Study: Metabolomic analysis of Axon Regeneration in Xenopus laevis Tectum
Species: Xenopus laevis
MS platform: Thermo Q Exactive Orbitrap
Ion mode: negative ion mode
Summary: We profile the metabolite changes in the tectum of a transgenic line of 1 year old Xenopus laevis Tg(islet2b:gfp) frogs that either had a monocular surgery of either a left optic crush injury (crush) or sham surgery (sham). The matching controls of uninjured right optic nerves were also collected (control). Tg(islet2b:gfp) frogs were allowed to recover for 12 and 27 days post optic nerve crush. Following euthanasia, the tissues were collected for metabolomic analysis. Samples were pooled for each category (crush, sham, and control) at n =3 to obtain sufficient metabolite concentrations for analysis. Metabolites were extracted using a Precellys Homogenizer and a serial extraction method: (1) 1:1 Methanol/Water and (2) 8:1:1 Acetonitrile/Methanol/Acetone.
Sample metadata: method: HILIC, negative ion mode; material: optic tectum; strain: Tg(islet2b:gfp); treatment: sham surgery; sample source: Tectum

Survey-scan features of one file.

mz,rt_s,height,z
201.122,96,2.7e5,1
162.982,96,2.7e5,-
139.001,96,2.6e5,-
157.900,96,2.4e5,-
234.820,96,2.2e5,-
173.108,96,2.0e5,-
165.040,96,1.8e5,-
100.932,96,1.8e5,-
218.130,96,1.8e5,1
210.062,96,1.6e5,-
133.923,96,1.5e5,-
212.911,96,1.4e5,-
403.159,96,1.2e5,-
189.921,96,7.4e4,-
265.139,96,5.6e4,-
110.060,96,5.4e4,-
90.979,96,4.9e4,-
179.840,96,4.8e4,-
201.906,96,4.7e4,-
124.954,96,4.7e4,-
219.845,96,4.5e4,-
293.742,96,4.3e4,-
178.044,96,3.7e4,-
159.844,96,3.6e4,-
277.131,96,3.5e4,-
100.925,96,3.5e4,-
160.918,97,9.0e4,-
87.725,97,4.1e4,-
207.918,98,4.5e4,-
187.860,98,3.6e4,-
172.084,99,5.9e5,-
162.838,99,3.2e5,-
156.056,99,2.2e5,-
195.806,99,1.0e5,-
144.920,99,9.0e4,-
164.835,99,8.6e4,-
383.190,99,5.0e4,-
152.886,99,4.5e4,-
214.859,99,3.7e4,-
232.109,99,3.5e4,-
131.915,99,3.2e4,-
362.102,100,1.5e5,1
101.023,100,9.2e4,-
119.034,100,3.7e4,-
140.985,101,3.2e5,-
372.130,102,4.1e5,1
389.121,102,1.0e5,1
115.918,102,6.5e4,-
167.034,102,4.8e4,-
132.867,103,2.2e5,-
133.991,103,9.1e4,-
295.736,104,2.5e5,-
160.841,104,2.2e5,-
299.731,104,1.4e5,-
219.097,104,1.2e5,-
105.959,104,7.9e4,-
114.018,104,7.8e4,-
166.050,104,7.1e4,-
132.899,105,4.2e5,-
99.925,105,2.1e5,-
139.001,105,1.9e5,-
156.056,105,1.6e5,-
164.004,105,1.6e5,-
173.094,105,1.1e5,-
90.993,105,6.4e4,-
173.095,105,3.3e4,-
216.141,105,3.3e4,-
103.039,106,7.6e4,-
225.897,106,3.3e4,-
80.974,107,6.3e5,-
140.985,107,3.5e5,-
134.046,107,1.3e5,-
114.018,108,5.3e4,-
153.868,109,4.0e5,-
102.956,111,1.1e5,-
132.899,112,4.2e5,-
172.090,112,3.8e5,-
139.001,112,2.1e5,-
386.075,112,1.2e5,-
91.012,112,8.7e4,-
172.111,112,8.5e4,-
172.073,112,6.4e4,-
137.023,112,5.0e4,-
172.096,112,5.0e4,-
172.057,112,4.7e4,-
381.160,112,4.0e4,-
142.928,113,6.7e5,-
162.838,113,2.2e5,-
164.102,113,1.7e5,-
130.050,113,1.2e5,-
115.922,113,7.0e4,-
134.921,113,5.0e4,-
314.113,113,3.5e4,-
161.841,113,3.4e4,-
189.931,114,1.4e5,-
118.926,114,1.4e5,-
90.994,114,1.1e5,-
91.011,114,7.4e4,-
91.015,114,6.3e4,-
172.064,114,5.7e4,-
90.991,114,5.6e4,-
132.867,115,2.4e5,-
144.066,115,6.8e4,-
183.006,115,6.1e4,-
158.081,115,5.1e4,-
235.926,116,1.9e5,-
82.953,116,1.8e5,-
78.918,116,7.0e4,-
495.252,116,6.2e4,1
132.953,116,3.5e4,-
156.066,116,3.5e4,-
82.971,117,2.4e5,-
128.017,117,9.8e4,-
172.007,117,5.7e4,-
178.843,118,1.1e5,-
193.815,119,7.0e5,-
198.808,119,3.5e5,-
196.811,119,2.9e5,-
162.838,119,2.3e5,-
594.323,119,1.9e5,-
234.820,119,1.5e5,-
164.004,119,1.5e5,-
100.932,119,1.4e5,-
150.889,119,9.0e4,-
130.928,119,7.5e4,-
172.074,119,5.9e4,-
236.817,119,5.6e4,-
172.027,119,4.9e4,-
287.706,119,3.8e4,-
252.014,119,3.8e4,-
183.006,119,3.6e4,-
235.820,119,3.6e4,-
332.123,119,3.6e4,-
339.686,119,3.2e4,-
208.064,120,5.3e5,1
132.899,120,4.7e5,-
137.891,120,3.5e5,1
180.841,120,2.3e5,-
213.784,120,2.3e5,-
211.786,120,1.7e5,-
215.781,120,1.4e5,-
206.013,120,1.3e5,-
257.734,120,1.1e5,-
259.732,120,9.7e4,-
190.965,120,8.2e4,-
303.682,120,5.9e4,-
261.729,120,4.8e4,-
255.736,120,4.2e4,-
301.683,120,4.2e4,-
328.128,120,4.2e4,-
254.012,120,3.6e4,-
241.758,121,7.4e5,-
239.760,121,4.9e5,-
243.755,121,4.7e5,-
156.056,121,1.9e5,-
245.752,121,1.7e5,-
318.019,121,9.7e4,-
164.835,121,9.1e4,-
144.926,121,7.6e4,-
200.858,121,5.5e4,-
285.708,121,4.7e4,-
381.174,121,4.4e4,-
237.765,121,3.4e4,-
180.052,122,3.2e5,-
135.043,122,1.5e5,-
91.011,122,9.2e4,-
336.078,122,6.1e4,-
244.849,122,4.8e4,-
228.994,122,4.6e4,-
90.932,122,3.6e4,-
87.722,122,3.5e4,-
80.916,123,1.3e5,-
126.921,123,5.5e4,-
197.042,124,6.5e5,1
170.023,124,4.8e5,1
140.985,124,4.7e5,-
82.953,124,3.5e5,-
218.008,124,2.0e5,-
135.970,124,1.8e5,-
78.918,124,1.5e5,-
213.973,124,1.5e5,-
215.971,124,1.4e5,-
115.020,124,1.3e5,-
130.956,124,9.1e4,-
178.815,124,6.7e4,-
283.062,124,5.3e4,-
176.817,124,5.2e4,-
124.923,124,4.7e4,-
222.765,124,4.5e4,-
224.763,124,4.3e4,-
202.108,124,3.7e4,-
126.001,124,3.5e4,-
180.052,125,4.1e5,-
144.926,125,9.6e4,-
172.066,125,4.2e4,-
80.974,126,6.8e5,-
774.539,126,4.1e4,-
90.979,127,4.3e4,-
135.050,128,5.2e5,-
835.513,128,2.8e5,-
180.841,128,2.5e5,-
99.925,128,2.0e5,-
139.001,128,1.6e5,-
160.841,128,1.6e5,-
164.004,128,1.2e5,-
269.949,128,6.2e4,-
180.052,129,4.2e5,1
132.899,129,3.8e5,-
178.843,129,2.9e5,-
156.056,129,1.9e5,-
233.972,129,1.2e5,-
105.018,129,9.5e4,-
172.148,129,4.3e4,-
91.026,129,4.1e4,-
169.991,130,7.7e4,-
279.978,130,3.3e4,-
187.107,131,1.9e5,-
99.925,131,1.7e5,-
160.841,131,1.4e5,1
144.919,131,6.4e4,-
181.842,131,4.5e4,-
172.083,133,4.7e5,-
180.841,133,2.3e5,-
90.993,133,7.4e4,-
179.844,133,3.2e4,-
118.926,134,1.0e5,-
157.050,134,3.9e4,-
164.835,134,3.5e4,-
834.510,135,5.3e5,-
84.950,135,1.3e5,-
772.530,136,5.5e5,1
836.526,136,1.8e5,1
810.510,136,1.4e5,1
220.006,136,6.0e4,-
134.049,136,4.9e4,-
91.020,136,3.5e4,-
813.529,136,3.3e4,-
770.514,136,3.2e4,1
139.001,137,2.1e5,-
156.056,137,2.0e5,-
391.189,137,9.8e4,-
172.110,137,6.6e4,-
808.494,137,6.2e4,-
227.130,137,4.9e4,-
116.924,137,3.9e4,-
140.985,138,3.9e5,-
248.040,138,3.1e5,-
746.515,138,2.6e5,1
749.534,138,1.8e5,1
84.950,138,1.7e5,-
178.977,138,1.1e5,-
84.989,138,5.2e4,-
105.045,139,8.4e4,-
352.073,139,7.3e4,-
137.891,140,3.7e5,-
164.004,140,1.7e5,-
162.838,140,1.4e5,-
307.990,140,6.3e4,-
172.084,141,5.6e5,-
193.815,141,4.3e5,-
135.050,141,4.1e5,-
187.106,141,2.2e5,-
171.831,141,8.5e4,-
809.497,141,4.1e4,-
142.928,142,5.6e5,-
748.530,142,3.5e5,-
132.899,142,3.0e5,-
789.528,142,1.2e5,-
775.550,142,1.1e5,1
172.064,142,7.9e4,-
812.526,143,4.5e4,-
111.019,144,4.6e5,-
82.971,144,2.4e5,-
135.075,144,1.6e5,-
102.956,144,6.5e4,-
760.494,144,5.6e4,-
148.061,144,4.7e4,-
140.985,146,3.0e5,-
136.027,146,9.0e4,-
91.026,146,3.5e4,-
142.928,147,5.6e5,-
788.525,147,2.4e5,-
91.011,147,1.0e5,-
720.499,147,4.5e4,-
786.509,147,3.3e4,1
762.509,148,4.8e5,1
173.004,148,2.2e5,-
774.547,148,1.9e5,-
287.152,148,1.0e5,-
751.549,148,5.8e4,-
552.274,148,3.9e4,-
236.078,148,3.2e4,-
790.541,149,6.3e5,1
105.018,149,2.1e5,-
180.052,149,1.7e5,-
115.020,149,8.3e4,-
172.101,149,4.4e4,-
91.018,149,3.5e4,-
84.950,150,3.0e5,-
106.040,150,8.8e4,-
344.979,151,3.3e4,-
218.103,152,5.3e5,-
722.515,152,5.7e4,-
137.891,155,2.5e5,-
91.011,155,8.9e4,-
135.970,156,1.5e5,-
133.923,156,1.0e5,-
91.025,156,5.5e4,-
724.531,156,5.3e4,-
190.054,157,2.2e5,-
764.526,157,2.0e5,-
738.510,157,1.2e5,1
189.004,157,8.3e4,-
926.579,157,5.0e4,1
243.062,157,4.3e4,-
309.171,157,3.8e4,-
164.899,157,3.7e4,-
190.117,157,3.3e4,-
153.868,158,6.4e5,-
132.899,158,5.2e5,-
155.865,158,3.8e5,-
137.891,158,3.8e5,-
162.838,158,1.4e5,-
164.004,158,1.4e5,-
191.000,158,9.6e4,-
154.868,158,8.2e4,-
750.547,158,8.2e4,-
158.072,158,4.9e4,-
552.274,158,3.8e4,-
767.544,159,1.3e5,1
279.039,159,4.2e4,-
84.950,160,3.8e5,-
726.546,160,2.2e5,1
203.018,160,1.7e5,-
156.056,161,1.7e5,-
698.514,161,1.4e5,1
289.068,161,6.8e4,-
173.004,162,5.8e5,-
140.985,162,3.9e5,-
136.027,162,3.0e5,-
254.080,162,2.7e5,-
766.541,162,2.4e5,-
281.099,162,2.2e5,-
736.494,162,1.3e5,1
765.529,162,1.2e5,-
256.077,162,9.7e4,-
105.045,162,8.9e4,-
327.024,162,4.2e4,-
198.026,163,1.6e5,-
103.014,163,8.3e4,-
106.040,163,6.5e4,-
192.989,163,6.4e4,-
107.993,163,3.4e4,-
332.097,164,4.6e4,-
160.841,165,1.5e5,-
172.075,165,3.7e4,-
171.831,165,3.6e4,-
80.974,166,7.1e5,-
190.928,166,2.0e5,-
131.034,166,2.0e5,-
91.011,166,1.1e5,-
146.938,166,9.1e4,-
180.899,166,5.2e4,-
173.081,166,4.3e4,-
193.815,167,5.0e5,-
133.923,167,1.4e5,-
138.889,167,9.0e4,-
172.096,167,7.1e4,-
243.755,167,6.9e4,-
172.026,167,6.6e4,-
327.233,167,5.8e4,-
90.979,167,4.8e4,-
172.147,167,4.8e4,-
352.073,167,4.8e4,-
158.938,168,3.6e5,-
101.023,168,8.1e4,-
318.029,168,4.2e4,-
234.956,169,1.4e5,-
172.064,169,6.2e4,-
173.926,169,4.9e4,-
701.533,169,3.3e4,-
195.051,170,3.0e5,-
185.022,170,2.3e5,-
131.034,170,1.3e5,-
135.075,170,1.1e5,-
188.897,170,1.0e5,-
259.816,170,5.6e4,-
164.004,170,5.5e4,-
105.018,171,4.3e5,-
174.008,171,3.7e4,-
142.928,172,4.7e5,-
140.985,172,3.9e5,-
132.899,172,2.9e5,-
119.946,172,7.2e4,-
159.938,172,6.6e4,-
172.101,172,4.5e4,-
303.233,172,4.0e4,-
201.957,172,3.4e4,-
130.956,173,8.1e4,-
172.064,173,5.1e4,-
